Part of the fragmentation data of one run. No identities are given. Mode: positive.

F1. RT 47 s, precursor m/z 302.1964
strong (>30%): 302.193 202.108
medium (5-30%): 282.134 168.111 181.122 157.084 98.062 178.048 189.131 143.111 236.083 120.067 133.057 184.177

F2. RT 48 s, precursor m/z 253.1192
strong (>30%): 253.117 139.050
medium (5-30%): 237.029 175.111 88.038 121.042 208.070 115.077 187.986 236.129 251.049 159.080 140.049 236.046

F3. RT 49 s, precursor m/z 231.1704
strong (>30%): 132.030 130.085 191.065 115.036 186.148 86.094 217.059 115.073 221.038 185.081
medium (5-30%): 182.882 176.220

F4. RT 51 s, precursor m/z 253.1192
strong (>30%): 253.118 101.061
medium (5-30%): 97.062 235.103 166.089 129.081 237.116 149.073 121.040 187.149 171.001 212.942 187.010 187.081

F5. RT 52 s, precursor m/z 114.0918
strong (>30%): 114.091
medium (5-30%): 87.045

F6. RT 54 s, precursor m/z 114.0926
strong (>30%): 114.091
medium (5-30%): 113.841 113.775

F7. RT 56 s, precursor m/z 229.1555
strong (>30%): 229.155
medium (5-30%): 111.117 211.094 149.059 176.913 99.055 174.143 175.071 130.053 193.124 153.090 192.999 210.152 109.063

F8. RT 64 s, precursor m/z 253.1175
strong (>30%): 253.116
medium (5-30%): 139.045 119.087 174.090 251.081 87.052 177.069 120.074 195.133 208.062 166.086 195.105 167.081 229.928

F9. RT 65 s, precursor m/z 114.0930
strong (>30%): 114.092
medium (5-30%): 97.065 96.079 97.041

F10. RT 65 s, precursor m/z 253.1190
strong (>30%): 253.115 151.108
medium (5-30%): 86.098 163.069 233.116 120.080 140.061 166.055 237.149 121.036 235.109 139.054 195.133 198.932

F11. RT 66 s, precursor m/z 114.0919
strong (>30%): 114.092
medium (5-30%): 85.068

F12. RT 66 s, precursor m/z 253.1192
strong (>30%): 253.123 235.104 99.049 185.165
medium (5-30%): 149.061 163.079 141.036 120.082 207.112 211.060 175.079 235.200 216.065 137.177

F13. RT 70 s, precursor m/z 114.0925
strong (>30%): 114.092
medium (5-30%): 85.065

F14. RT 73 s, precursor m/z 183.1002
strong (>30%): 183.099
medium (5-30%): 99.045 159.969 165.051 155.104 123.084 167.110 165.089 157.092 130.966 163.097 156.143 124.056 141.095

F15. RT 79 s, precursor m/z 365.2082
strong (>30%): 205.096 188.071 189.073
medium (5-30%): 159.091 206.099 146.062 114.092 118.068 183.095 234.072 142.065 252.111 189.044 147.062

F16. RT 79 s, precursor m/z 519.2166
strong (>30%): 205.098 188.072
medium (5-30%): 187.989 189.070 205.123 311.010 160.079 259.109 405.176 426.297 502.186 177.101 307.155 261.143

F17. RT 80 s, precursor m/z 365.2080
strong (>30%): 188.070 205.099
medium (5-30%): 206.096 189.076 167.065 252.105 205.162 243.130 174.074 144.082 251.104 349.233 342.024 159.094

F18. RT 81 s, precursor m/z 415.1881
strong (>30%): 188.071 205.099
medium (5-30%): 98.983 413.239 114.088 207.101 189.073 152.062 159.088 188.131 292.024 356.121 385.142 211.040

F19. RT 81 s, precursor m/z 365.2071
strong (>30%): 188.073 205.098
medium (5-30%): 189.076 132.083 209.052 159.086 170.057 183.126 207.104 312.143 347.275 272.137 349.092 331.203

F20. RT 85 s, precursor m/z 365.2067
strong (>30%): 205.097 188.072 136.073 206.100
medium (5-30%): 251.107 346.210 363.178 154.085 327.178 345.284 183.104 209.129 143.109 175.138

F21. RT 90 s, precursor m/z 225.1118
strong (>30%): 114.092 225.109 76.042
medium (5-30%): 122.105 209.150 215.062 127.113 162.010 183.106 111.054 174.100 195.141 156.011 179.070

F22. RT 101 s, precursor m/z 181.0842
strong (>30%): 181.084
medium (5-30%): 141.963 152.071 163.079 165.058 159.973 95.049 131.986 162.091 165.091 123.086 177.979 86.095

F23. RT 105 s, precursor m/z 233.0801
strong (>30%): 233.078
medium (5-30%): 225.128 174.114 179.108 218.131 231.171 205.042
weak (<5%): 199.050

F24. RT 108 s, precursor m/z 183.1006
strong (>30%): 183.099 123.083 165.087
medium (5-30%): 95.088 166.050 99.041 137.091 167.115 109.061 177.953 105.070 131.975 138.035 149.094

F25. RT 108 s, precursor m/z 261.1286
strong (>30%): 261.132
medium (5-30%): 147.112 144.106 209.149 121.066 159.060 178.120 226.112 214.152 225.179 130.044 243.143 206.960 197.046

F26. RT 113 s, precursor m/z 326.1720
strong (>30%): 326.171
medium (5-30%): 157.030 140.092 235.090 236.187 247.116 109.040 282.181 124.089 115.075 282.128 196.116 278.115 324.158

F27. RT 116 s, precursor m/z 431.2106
strong (>30%): 257.151 111.082 258.155 219.069 201.056 233.078 275.157
medium (5-30%): 373.102 276.163 329.117 297.140 225.038 157.035 130.052

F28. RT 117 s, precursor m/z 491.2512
strong (>30%): 257.152 275.161 276.168 129.068
medium (5-30%): 293.117 240.125 208.110 130.049 111.079 291.090 230.145 139.028 375.132 148.082

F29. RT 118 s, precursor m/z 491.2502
strong (>30%): 257.149 275.161 147.074
medium (5-30%): 212.129 276.165 240.123 111.080 144.085 423.521 294.134 101.073 453.717 258.155 325.144

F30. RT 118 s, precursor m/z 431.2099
strong (>30%): 257.149 275.164 415.115 258.149 223.095 268.097 185.023
medium (5-30%): 228.060 218.143 130.052 320.161 251.110 219.064 225.054

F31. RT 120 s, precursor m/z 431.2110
strong (>30%): 257.149 201.055 258.145
medium (5-30%): 111.080 129.066 275.160 233.078 130.026 183.043 286.105 397.183 149.063 155.906 276.163

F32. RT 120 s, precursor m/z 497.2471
strong (>30%): 297.142
medium (5-30%): 298.141 280.124 297.090 279.131 183.051 392.193 404.193 298.102 209.094 165.053 300.131 385.192 181.026

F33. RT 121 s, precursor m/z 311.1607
strong (>30%): 293.133 311.158 192.049 156.073 127.109 172.996 210.085 159.020 309.141 137.107 225.065 268.208 110.072 114.094

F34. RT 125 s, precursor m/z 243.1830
strong (>30%): 102.093 243.185 86.096 102.046 189.129 226.115
medium (5-30%): 170.039 129.092 234.148 180.111 200.121 98.104 183.114 130.049

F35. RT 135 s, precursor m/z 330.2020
strong (>30%): 330.202 167.070 200.104 149.059
medium (5-30%): 143.085 267.049 272.091 105.031 137.056 168.144 135.052 155.129 225.158 152.096

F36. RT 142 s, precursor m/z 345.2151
strong (>30%): 345.215 151.074
medium (5-30%): 191.090 203.108 327.189 97.065 163.085 175.098 237.147 325.268 189.779 224.161 153.056 153.090

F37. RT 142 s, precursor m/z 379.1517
strong (>30%): 363.192 229.122 213.091 245.107 263.058 197.133 238.102 279.117 225.035 147.115 175.106 263.142 139.074 143.121

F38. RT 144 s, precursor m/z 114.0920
strong (>30%): 114.092
medium (5-30%): 97.065

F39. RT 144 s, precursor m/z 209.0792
strong (>30%): 209.078
medium (5-30%): 149.063 105.040 96.092 120.083 172.023 193.127 93.069 108.067 155.043 193.050 141.096 169.131 173.134

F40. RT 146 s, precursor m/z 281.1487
strong (>30%): 281.150
medium (5-30%): 139.052 210.075 143.104 177.062 125.099 265.148 120.083 236.168 271.175 121.040 251.132 95.080 226.103

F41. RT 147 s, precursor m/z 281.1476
strong (>30%): 281.148
medium (5-30%): 97.092 113.073 219.090 139.055 201.131 207.098 247.134 143.118 145.105 265.141 279.163 120.078 120.100

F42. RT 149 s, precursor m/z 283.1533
strong (>30%): 283.153 265.143 267.168 172.059
medium (5-30%): 231.140 100.110 126.058 127.970 184.072 204.125 209.116 240.152 161.064 109.028

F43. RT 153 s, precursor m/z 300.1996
strong (>30%): 102.092 193.137 202.107 300.198 216.124 159.065
medium (5-30%): 115.041 203.114 99.043 281.172 101.061 184.161 193.168 205.122

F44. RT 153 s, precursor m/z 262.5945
strong (>30%): 209.153 245.114 181.124 173.095 176.976 148.116 202.110 160.140 173.054 226.127 227.163 183.119 225.062 135.116

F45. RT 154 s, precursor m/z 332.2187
strong (>30%): 149.060 176.103 277.126 313.147 235.071 285.298 132.066
medium (5-30%): 149.871 209.082 168.058 212.079 252.161 295.135 277.182

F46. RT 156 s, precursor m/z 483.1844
strong (>30%): 483.183 137.059
medium (5-30%): 283.149 281.142 204.125 158.118 315.124 239.121 196.077 457.245 265.073 193.099 314.355 166.083

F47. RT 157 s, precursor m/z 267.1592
strong (>30%): 267.155
medium (5-30%): 249.146 249.226 119.104 191.106 192.093 141.095 121.049 214.126 84.090 202.081 250.153 97.106 171.089

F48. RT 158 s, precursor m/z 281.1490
strong (>30%): 281.150
medium (5-30%): 120.081 279.180 265.142 139.048 279.168 211.075 236.056 237.091 262.109 114.092 162.993 170.065 177.069

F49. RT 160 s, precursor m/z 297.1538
strong (>30%): 295.198 223.098 295.160 99.047 147.113 151.074 183.144 193.133 279.136 165.090 259.187 281.181 116.045 202.113

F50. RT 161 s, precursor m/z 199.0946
strong (>30%): 199.094
medium (5-30%): 152.105 155.077 157.085 165.074 181.087 123.077 125.063 154.121 127.095 183.141 183.095 85.074
weak (<5%): 165.092

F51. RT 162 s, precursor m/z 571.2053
strong (>30%): 181.050 343.103
medium (5-30%): 199.060 241.075 338.108 182.056 325.217 266.089 327.133 167.075 325.172 181.091 371.159 140.061

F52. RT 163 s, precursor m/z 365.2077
strong (>30%): 365.209 347.201
medium (5-30%): 363.200 191.104 234.124 127.075 95.088 183.139 310.098 346.162 348.195 125.090 286.163 342.197

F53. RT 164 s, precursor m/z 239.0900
strong (>30%): 239.090
medium (5-30%): 220.107 117.092 190.097 163.073 205.125 189.094 221.108 130.086
weak (<5%): 168.151 122.059 221.068 159.080 168.048

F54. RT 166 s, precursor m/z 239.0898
strong (>30%): 239.090
medium (5-30%): 220.102 95.080 105.033 163.071 148.073 140.069 181.048 168.063 190.092 203.079 219.102 237.159 159.123

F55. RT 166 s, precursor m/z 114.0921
strong (>30%): 114.092
medium (5-30%): 95.084

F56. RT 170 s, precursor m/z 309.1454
strong (>30%): 309.143
medium (5-30%): 291.132 139.051 121.034
weak (<5%): 307.148 223.031 165.089 290.151 293.146 117.070 128.080 155.106 96.043 136.062

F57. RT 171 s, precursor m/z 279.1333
strong (>30%): 279.136 261.123
medium (5-30%): 258.110 262.152 243.155 258.085 180.095 277.166 104.106 125.094 174.138 195.069 218.066 176.143

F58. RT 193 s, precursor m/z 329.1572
strong (>30%): 329.157
medium (5-30%): 121.067 162.010 295.193 91.046 252.092 155.082 311.194 149.060 237.180 192.972 169.092 311.165 225.056

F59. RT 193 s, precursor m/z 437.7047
strong (>30%): 435.193 436.196 107.053
medium (5-30%): 181.048 237.107 139.050 435.240 108.053 177.054 225.143 103.101 167.104 140.057 240.168

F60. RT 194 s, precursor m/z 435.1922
strong (>30%): 435.194 139.050
medium (5-30%): 107.049 133.065 233.080 108.053 433.224 195.035 255.153 105.070 140.057 149.097 401.078 418.129

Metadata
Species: Homo sapiens
Acquired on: maXis
This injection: time: Week 11; clinical group: healthy; material: skin swab, armpit; method: reverse phase C18, positive ESI, Maxis Impact II
Title: Lululemon clothes study
Tags: clothes, beauty
